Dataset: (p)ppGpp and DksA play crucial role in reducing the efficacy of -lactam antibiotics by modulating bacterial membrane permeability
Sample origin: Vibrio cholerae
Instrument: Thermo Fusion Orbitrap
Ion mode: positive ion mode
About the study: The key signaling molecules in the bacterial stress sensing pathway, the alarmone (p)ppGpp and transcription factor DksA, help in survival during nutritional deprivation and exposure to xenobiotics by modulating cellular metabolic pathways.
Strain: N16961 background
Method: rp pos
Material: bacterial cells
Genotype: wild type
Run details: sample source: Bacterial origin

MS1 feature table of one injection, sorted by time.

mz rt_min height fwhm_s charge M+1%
638.5718 10.95 3.9e4 87 - -
719.3364 10.95 3.5e4 9 - -
443.1772 10.95 2.9e4 11 - -
413.2207 10.95 2.6e4 11 - -
445.2470 10.95 1.9e4 9 - -
518.7808 10.95 1.8e4 18 3 130
510.2495 10.95 1.6e4 9 - -
610.5404 10.95 1.5e4 46 - -
439.1502 10.95 1.4e4 9 - -
340.3938 10.95 1.3e4 12 - -
397.1720 10.98 4.5e4 11 - -
231.1743 10.98 4.4e4 5 - -
300.2898 10.98 3.8e4 9 - -
429.1214 10.98 3.2e4 14 - -
435.2156 10.98 2.5e4 11 - -
332.2924 10.98 2.4e4 9 - -
321.2057 10.98 2.4e4 7 - -
637.5508 10.98 1.9e4 9 - -
720.1810 10.98 1.4e4 42 - -
355.3207 10.98 1.3e4 7 - -
539.4152 11.01 5.0e4 7 - -
688.5206 11.01 4.5e4 11 - -
649.4498 11.01 4.4e4 9 - -
383.2582 11.01 3.1e4 7 - -
732.5466 11.01 3.0e4 11 - -
467.4096 11.01 9.7e3 14 - -
641.5465 11.04 4.6e4 9 - -
242.2479 11.04 3.1e4 11 - -
738.8288 11.04 1.2e4 12 - -
538.2452 11.07 4.7e4 7 - -
271.2058 11.07 2.2e4 48 - -
352.3212 11.10 4.3e4 7 - -
321.3153 11.10 4.0e4 7 - -
382.4407 11.10 3.5e4 12 - -
451.4260 11.10 3.4e4 7 - -
621.5451 11.10 2.0e4 73 - -
398.3742 11.10 1.9e4 7 - -
919.9713 11.10 1.9e4 18 - -
604.4421 11.10 1.4e4 7 - -
963.1425 11.10 1.1e4 14 - -
663.5707 11.10 1.0e4 27 - -
167.1431 11.10 1.0e4 12 - -
639.5658 11.13 3.1e4 9 - -
680.4231 11.13 2.7e4 7 - -
610.1842 11.13 2.2e4 58 - -
640.5700 11.13 2.2e4 7 - -
921.6237 11.13 2.0e4 37 - -
954.8849 11.13 1.8e4 12 - -
738.4944 11.13 1.6e4 46 - -
936.2983 11.13 1.5e4 18 - -
684.2030 11.13 1.5e4 71 - -
764.2070 11.13 1.4e4 14 - -
263.2370 11.13 1.3e4 9 - -
948.9877 11.13 1.3e4 12 3 96
945.3683 11.13 1.3e4 16 - -
951.3090 11.13 1.2e4 34 - -
523.4725 11.13 1.1e4 12 - -
693.5586 11.13 1.1e4 14 - -
351.2506 11.16 3.6e4 12 - -
345.7315 11.16 3.0e4 14 - -
766.1930 11.16 1.8e4 60 - -
591.4966 11.16 1.3e4 39 - -
233.1900 11.16 1.3e4 14 - -
996.6583 11.16 1.2e4 14 - -
548.2833 11.19 5.4e4 7 - -
577.3577 11.19 3.2e4 9 - -
735.5252 11.19 1.5e4 51 - -
682.5727 11.19 1.5e4 9 - -
920.3053 11.19 1.2e4 14 - -
183.1380 11.19 9.1e3 14 - -
746.4966 11.22 2.8e4 12 - -
722.1672 11.22 2.5e4 81 - -
285.2214 11.22 1.9e4 55 - -
120.9806 11.22 1.2e4 7 - -
977.1504 11.22 1.1e4 16 - -
358.2411 11.25 3.3e4 12 - -
459.1861 11.25 2.2e4 12 - -
716.5605 11.25 1.8e4 11 - -
950.9743 11.25 1.7e4 19 - -
346.2330 11.25 1.4e4 7 - -
596.5976 11.28 4.9e4 19 1 44
710.4965 11.28 4.0e4 21 1 42
443.2140 11.28 3.6e4 14 - -
619.5024 11.28 3.1e4 7 - -
376.2595 11.28 1.2e4 12 - -
449.2312 11.28 1.1e4 9 - -
496.3845 11.31 3.7e4 7 - -
540.4108 11.31 3.4e4 7 - -
751.5178 11.31 3.2e4 39 - -
702.5363 11.31 3.1e4 9 1 53
707.4905 11.31 2.6e4 9 - -
736.5078 11.31 2.4e4 65 - -
501.3400 11.31 1.9e4 9 - -
333.3001 11.31 1.8e4 27 - -
311.2572 11.31 1.7e4 19 - -
452.5191 11.31 1.6e4 16 - -
944.1303 11.31 1.5e4 18 - -
355.2818 11.34 5.0e4 11 - -
667.5620 11.34 4.6e4 9 - -
413.2875 11.34 3.7e4 7 - -
408.3320 11.34 3.6e4 9 - -
553.4311 11.34 3.4e4 11 - -
452.3582 11.34 3.4e4 7 - -
350.3265 11.34 3.1e4 7 - -
457.3138 11.34 3.0e4 9 - -
597.4575 11.34 2.5e4 9 - -
454.4254 11.34 2.2e4 7 - -
746.5626 11.34 1.8e4 7 - -
623.6169 11.34 1.8e4 42 - -
537.5355 11.34 1.1e4 35 - -
299.2007 11.37 3.1e4 9 - -
411.1878 11.37 3.0e4 12 - -
734.8563 11.37 2.4e4 11 3 105
372.7280 11.37 1.3e4 9 - -
669.5152 11.37 1.1e4 9 - -
356.3160 11.40 3.9e4 9 - -
330.3066 11.40 3.1e4 11 - -
751.1836 11.40 2.1e4 65 - -
750.2008 11.40 1.9e4 60 - -
934.6464 11.40 1.7e4 30 - -
284.2666 11.40 1.1e4 12 - -
555.2672 11.43 4.7e4 9 - -
434.3242 11.43 3.2e4 9 - -
662.9868 11.43 2.3e4 11 - -
721.8326 11.43 1.6e4 67 - -
985.1569 11.43 1.5e4 16 - -
383.3156 11.43 1.1e4 21 - -
730.4507 11.43 1.0e4 11 - -
358.7011 11.46 2.5e4 16 - -
385.7360 11.46 2.4e4 16 2 52
754.4992 11.46 2.4e4 18 - -
480.5504 11.46 2.4e4 14 - -
102.0996 11.46 2.2e4 65 - -
749.5318 11.46 2.1e4 64 - -
332.2528 11.46 1.6e4 7 - -
738.1605 11.46 1.3e4 14 - -
458.8193 11.46 9.9e3 12 - -
177.1638 11.46 9.7e3 16 - -
706.4395 11.48 4.2e4 18 1 35
622.6134 11.48 3.9e4 39 - -
368.4252 11.48 3.0e4 19 - -
736.8425 11.48 2.7e4 42 - -
537.8781 11.48 2.5e4 7 - -
746.4281 11.48 1.9e4 11 - -
639.5755 11.48 1.9e4 30 - -
676.4549 11.48 1.8e4 7 - -
689.4362 11.48 1.3e4 18 - -
980.3289 11.48 1.2e4 14 - -
344.2619 11.51 4.6e4 23 - -
353.2299 11.51 2.7e4 12 - -
493.8516 11.51 2.3e4 7 - -
348.2746 11.51 1.6e4 7 - -
367.3359 11.51 1.1e4 12 - -
549.4878 11.51 1.0e4 12 - -
348.3242 11.51 1.0e4 18 - -
753.5043 11.51 1.0e4 21 - -
950.9748 11.51 9.4e3 12 - -
471.8390 11.54 2.0e4 7 - -
589.4805 11.54 1.9e4 30 - -
369.3517 11.54 1.9e4 81 - -
120.9799 11.54 1.6e4 19 - -
591.4967 11.54 1.4e4 18 - -
448.3502 11.54 9.1e3 9 - -
482.3244 11.57 4.2e4 7 - -
495.4408 11.57 2.9e4 41 1 46
704.4863 11.57 2.7e4 30 - -
665.5830 11.57 2.6e4 16 1 39
720.5158 11.57 2.1e4 76 - -
722.5023 11.57 1.4e4 16 - -
593.1579 11.57 9.0e3 12 - -
325.2050 11.60 5.2e4 7 - -
685.4361 11.60 4.2e4 21 1 47
357.1471 11.60 3.6e4 26 - -
421.3292 11.60 2.1e4 18 - -
615.4965 11.60 2.1e4 14 - -
442.3010 11.60 2.1e4 49 - -
688.6026 11.60 1.8e4 76 - -
469.3291 11.60 1.7e4 21 - -
284.6931 11.60 1.7e4 7 - -
693.5584 11.60 1.7e4 14 - -
321.2401 11.60 1.2e4 9 - -
407.3327 11.60 1.1e4 23 - -
563.4651 11.60 9.9e3 16 - -
165.0891 11.60 8.1e3 18 - -
399.3470 11.63 2.8e4 14 - -
341.3052 11.63 1.6e4 19 - -
343.1316 11.63 1.4e4 14 - -
106.9639 11.63 1.1e4 32 - -
164.1046 11.63 1.1e4 41 - -
537.3948 11.63 1.1e4 18 - -
475.2367 11.66 4.5e4 9 - -
348.3109 11.66 4.0e4 7 - -
152.9693 11.66 3.9e4 88 - -
674.4755 11.66 3.3e4 16 1 35
429.2403 11.66 2.5e4 9 - -
400.4151 11.66 2.3e4 9 - -
436.3415 11.66 2.2e4 7 - -
464.3733 11.66 2.1e4 9 - -
477.2929 11.66 2.1e4 12 - -
103.0067 11.66 2.0e4 11 - -
382.3317 11.66 1.9e4 9 - -
136.9542 11.66 1.9e4 78 - -
404.3139 11.66 1.4e4 9 - -
552.3531 11.69 3.6e4 9 - -
499.2748 11.69 2.5e4 12 - -
354.3366 11.69 2.4e4 7 - -
388.3422 11.69 1.7e4 21 - -
273.7646 11.69 1.7e4 9 - -
302.1445 11.69 1.4e4 62 - -
181.0496 11.69 1.3e4 12 - -
216.1288 11.69 1.2e4 37 - -
163.9876 11.69 1.2e4 49 - -
422.2944 11.69 1.0e4 12 - -
265.2527 11.69 9.7e3 11 - -
183.1008 11.69 9.2e3 16 - -
287.2370 11.72 3.9e4 12 - -
625.5406 11.72 3.6e4 12 - -
233.0768 11.72 1.4e4 64 - -
401.1671 11.72 1.2e4 19 - -
540.4471 11.75 4.8e4 9 - -
340.3575 11.75 4.6e4 11 1 21
628.4996 11.75 2.2e4 11 - -
379.2819 11.75 1.7e4 23 - -
386.3089 11.75 1.7e4 7 - -
202.0331 11.75 1.5e4 32 - -
457.3500 11.78 5.1e4 11 - -
168.9803 11.78 5.0e4 78 - -
496.4209 11.78 4.0e4 9 - -
501.3763 11.78 3.3e4 11 - -
452.3948 11.78 3.1e4 11 - -
584.4734 11.78 2.8e4 11 - -
545.4027 11.78 2.6e4 9 - -
369.2976 11.78 2.5e4 11 - -
408.3686 11.78 2.4e4 11 - -
391.3420 11.78 2.3e4 9 - -
143.9969 11.78 2.3e4 46 - -
80.9480 11.78 2.2e4 62 - -
134.0379 11.78 1.8e4 51 - -
333.2410 11.78 1.6e4 9 - -
175.0358 11.78 1.6e4 49 - -
197.0178 11.78 1.5e4 44 - -
185.0805 11.78 1.4e4 35 - -
141.0312 11.78 1.0e4 44 - -
306.2429 11.78 8.7e3 64 - -
369.2313 11.78 8.2e3 9 - -
177.0071 11.81 3.7e4 39 - -
413.3240 11.81 3.3e4 11 - -
467.4094 11.81 1.9e4 28 - -
415.1826 11.81 1.9e4 35 - -
364.8539 11.81 1.7e4 44 - -
435.3682 11.81 1.6e4 7 - -
179.0225 11.81 1.3e4 26 - -
107.9669 11.81 1.2e4 41 - -
480.4261 11.81 1.1e4 9 - -
142.0350 11.81 1.1e4 39 - -
341.1999 11.81 1.1e4 14 - -
523.4205 11.81 8.6e3 7 - -
82.9450 11.81 8.2e3 32 - -
651.5670 11.84 3.2e4 18 1 48
118.9820 11.84 1.9e4 39 - -
208.1544 11.84 1.7e4 60 - -
525.3190 11.84 1.4e4 7 - -
152.9472 11.84 1.4e4 42 - -
203.0591 11.84 1.2e4 41 - -
232.9282 11.84 1.2e4 32 - -
212.0529 11.84 1.1e4 41 - -
144.9921 11.84 1.1e4 42 - -
137.0767 11.84 1.1e4 11 - -
190.8482 11.84 7.7e3 21 - -
120.9788 11.87 4.9e4 39 - -
134.9587 11.87 4.7e4 81 - -
255.0588 11.87 4.4e4 58 - -
180.9842 11.87 2.8e4 33 - -
167.0227 11.87 2.7e4 44 - -
136.0044 11.87 2.6e4 48 - -
175.9852 11.87 2.1e4 147 - -
138.9894 11.87 2.0e4 39 - -
342.3164 11.87 2.0e4 35 - -
144.9809 11.87 1.8e4 33 - -
452.2774 11.87 1.8e4 25 - -
319.1417 11.87 1.6e4 71 - -
217.0384 11.87 1.5e4 28 - -
372.7282 11.87 1.5e4 21 - -
207.0628 11.87 1.4e4 37 - -
230.9663 11.87 1.0e4 21 - -
186.1182 11.87 1.0e4 48 - -
165.0891 11.87 9.3e3 65 - -
174.9446 11.87 8.3e3 21 - -
455.2963 11.87 8.1e3 7 - -
284.2277 11.90 4.3e4 62 - -
342.0654 11.90 3.6e4 39 - -
359.2105 11.90 2.9e4 42 - -
455.4171 11.90 2.4e4 35 - -
153.0051 11.90 2.2e4 39 - -
277.0959 11.90 2.2e4 44 - -
135.9999 11.90 1.7e4 48 - -
394.3470 11.90 1.3e4 30 - -
524.3713 11.90 1.2e4 12 - -
169.0472 11.90 8.7e3 12 - -
160.9600 11.93 2.5e4 37 - -
71.9520 11.93 2.2e4 39 - -
246.9439 11.93 2.1e4 28 - -
194.9999 11.93 2.1e4 32 - -
236.9151 11.93 1.8e4 32 - -
219.0540 11.93 1.8e4 41 - -
317.1273 11.93 1.6e4 37 - -
143.9590 11.93 1.5e4 57 - -
237.1822 11.93 1.5e4 49 - -
229.1410 11.93 1.3e4 55 - -
121.9885 11.93 1.1e4 19 - -
144.1019 11.93 1.1e4 99 - -
242.2478 11.93 9.9e3 9 - -
239.0890 11.93 8.6e3 49 - -
223.0966 11.93 8.5e3 60 - -
117.9894 11.96 5.1e4 42 - -
285.1911 11.96 3.8e4 64 - -
151.0452 11.96 2.6e4 83 - -
153.0071 11.96 2.2e4 41 - -
467.7438 11.96 1.6e4 33 - -
193.1199 11.96 1.5e4 72 - -
214.9176 11.96 1.2e4 25 - -
220.9348 11.96 1.1e4 30 - -
107.0017 11.96 1.1e4 39 - -
151.0164 11.96 9.7e3 26 - -
151.9746 11.96 8.1e3 106 - -
341.2664 11.96 7.6e3 23 - -
302.1720 11.98 3.8e4 42 - -
144.9482 11.98 3.8e4 37 - -
140.0319 11.98 2.8e4 48 - -
113.0190 11.98 2.4e4 55 - -
158.0125 11.98 2.3e4 44 - -
88.9527 11.98 1.9e4 35 - -
345.1949 11.98 1.9e4 48 - -
252.9612 11.98 1.5e4 26 - -
247.0854 11.98 1.2e4 37 - -
371.1742 11.98 1.1e4 28 - -
238.9455 11.98 1.0e4 12 - -
85.9632 11.98 9.6e3 32 - -
179.1047 11.98 8.6e3 76 - -
99.0918 11.98 7.5e3 14 - -
88.9911 12.01 5.0e4 41 - -
70.9806 12.01 4.5e4 41 - -
341.8146 12.01 4.5e4 23 - -
174.9756 12.01 4.0e4 33 - -
103.0068 12.01 3.5e4 32 - -
301.1327 12.01 2.4e4 44 - -
105.0398 12.01 2.3e4 51 - -
455.7515 12.01 1.9e4 14 - -
181.0020 12.01 1.8e4 46 - -
154.9647 12.01 1.6e4 102 - -
219.0276 12.01 1.5e4 46 - -
260.6392 12.01 1.2e4 9 - -
225.1460 12.01 1.1e4 35 - -
181.0495 12.01 1.0e4 60 - -
131.0016 12.01 1.0e4 44 - -
504.3061 12.01 1.0e4 9 - -
325.1353 12.04 1.2e4 32 - -
307.0306 12.04 1.1e4 16 - -
255.1357 12.04 1.1e4 35 - -
198.0373 12.04 9.7e3 25 - -
187.0014 12.04 8.8e3 37 - -
123.0034 12.07 5.3e4 51 - -
158.9630 12.07 3.8e4 39 - -
398.2415 12.07 2.8e4 21 - -
256.0792 12.07 2.4e4 35 - -
141.0910 12.07 1.5e4 44 - -
192.0084 12.07 9.4e3 58 - -
117.1023 12.07 9.2e3 119 - -
136.1050 12.07 7.0e3 76 - -
377.2629 12.07 6.1e3 21 - -
176.9744 12.10 2.9e4 30 - -
162.9588 12.10 1.9e4 33 - -
118.9903 12.10 1.6e4 35 - -
162.9499 12.10 1.0e4 23 - -
267.2320 12.10 9.7e3 16 - -
164.1362 12.10 8.0e3 44 - -
250.9655 12.10 7.1e3 16 - -
313.2140 12.13 2.1e4 44 - -
183.1014 12.13 1.1e4 25 - -
206.0668 12.13 7.6e3 39 - -
193.1223 12.13 6.0e3 9 - -
376.2596 12.16 2.5e4 37 - -
298.9539 12.16 2.0e4 21 3 64
299.1984 12.16 1.4e4 39 - -
241.2050 12.16 1.3e4 56 - -
457.2717 12.16 7.2e3 18 - -
159.9823 12.19 1.9e4 65 - -
222.9706 12.19 7.5e3 12 - -
143.9986 12.19 7.5e3 19 - -
137.0577 12.19 6.9e3 14 - -
141.0910 12.22 1.7e4 14 - -
325.1777 12.22 1.2e4 46 - -
271.0328 12.22 9.3e3 30 - -
157.9779 12.22 6.2e3 11 - -
139.0546 12.25 1.9e4 51 - -
521.1362 12.25 6.3e3 21 - -
317.1152 12.25 5.9e3 16 - -
223.1309 12.25 5.3e3 11 - -
135.0233 12.28 3.6e4 51 - -
255.1721 12.28 3.1e4 42 - -
